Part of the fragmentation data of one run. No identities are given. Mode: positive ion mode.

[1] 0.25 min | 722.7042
big peaks, >40%: 80.9483
mid-size peaks, 10-40%: 254.8232, 191.0400, 196.8647, 82.9453, 256.8204, 135.0027, 203.0522
small peaks, <10%: 138.9064, 308.7621, 198.8615, 310.7585, 312.7819, 258.8177

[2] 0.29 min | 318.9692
big peaks, >40%: 203.0522, 80.9483
mid-size peaks, 10-40%: 135.0027, 82.9453, 138.9062
small peaks, <10%: 140.9033, 191.0401, 204.0554

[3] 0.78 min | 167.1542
big peaks, >40%: 84.9601
mid-size peaks, 10-40%: 167.1540, 102.9705, 120.9808
small peaks, <10%: 128.0192, 143.9967, 146.0295, 125.9864, 120.0808

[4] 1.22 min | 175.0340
big peaks, >40%: 125.0025, 128.9507, 106.9922, 158.0026
mid-size peaks, 10-40%: 146.9611, 135.9453, 97.0078, 175.0339, 88.9688, 55.9351, 129.0910, 151.9372
small peaks, <10%: 146.0600, 133.9266

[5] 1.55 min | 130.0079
big peaks, >40%: 97.0079, 107.9507
mid-size peaks, 10-40%: 72.9377, 84.0812, 84.0448, 113.9638, 71.9299, 120.0236, 78.9976, 125.9611, 88.9530, 89.9403, 74.0242, 90.9480

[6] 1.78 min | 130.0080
big peaks, >40%: 97.0079, 84.0449
mid-size peaks, 10-40%: 107.9506, 84.0812, 72.9377, 113.9638, 125.9607, 78.9975, 120.0236, 71.9299, 88.9531, 87.0045, 89.9403, 90.9481

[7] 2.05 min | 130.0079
big peaks, >40%: 97.0079, 84.0449, 107.9506
mid-size peaks, 10-40%: 113.9638, 84.0812, 72.9377, 88.9531, 120.0237, 87.0045, 78.9976, 89.9403, 125.9609, 71.9300, 86.0969

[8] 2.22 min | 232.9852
big peaks, >40%: 153.0285, 232.9851
mid-size peaks, 10-40%: 125.9357
small peaks, <10%: 154.0319, 199.0963, 113.9638, 125.0960, 207.7853, 144.8299, 213.7832

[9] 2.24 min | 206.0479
big peaks, >40%: 84.9601
mid-size peaks, 10-40%: 143.9966, 125.9862, 102.9706
small peaks, <10%: 120.9809, 184.9689, 59.0498, 188.7953, 188.0701, 91.8876, 116.0531, 132.0188, 128.0459, 189.8521

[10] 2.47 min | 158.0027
big peaks, >40%: 125.0025, 106.9922, 113.9638, 128.9507, 97.0079
mid-size peaks, 10-40%: 55.9351, 131.9742, 135.9452, 90.9771, 146.9612, 72.9377, 107.9506, 90.9481, 78.9975

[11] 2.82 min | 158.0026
big peaks, >40%: 125.0025, 106.9921, 113.9638, 97.0079, 128.9507
mid-size peaks, 10-40%: 90.9770, 131.9742, 55.9351, 135.9453, 72.0813, 146.9612, 78.9975, 98.0967, 90.9481

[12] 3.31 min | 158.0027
big peaks, >40%: 125.0025, 106.9922, 90.9770, 97.0079, 113.9638, 128.9508
mid-size peaks, 10-40%: 55.9351, 131.9742, 135.9453, 72.0814, 78.9976, 98.0967, 90.9480, 72.9377

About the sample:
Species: Homo sapiens
MS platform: Q Exactive
Study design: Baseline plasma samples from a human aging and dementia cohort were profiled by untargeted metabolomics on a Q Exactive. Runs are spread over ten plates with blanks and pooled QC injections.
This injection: material: blood plasma
Data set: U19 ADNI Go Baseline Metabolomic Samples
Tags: plasma
Accession: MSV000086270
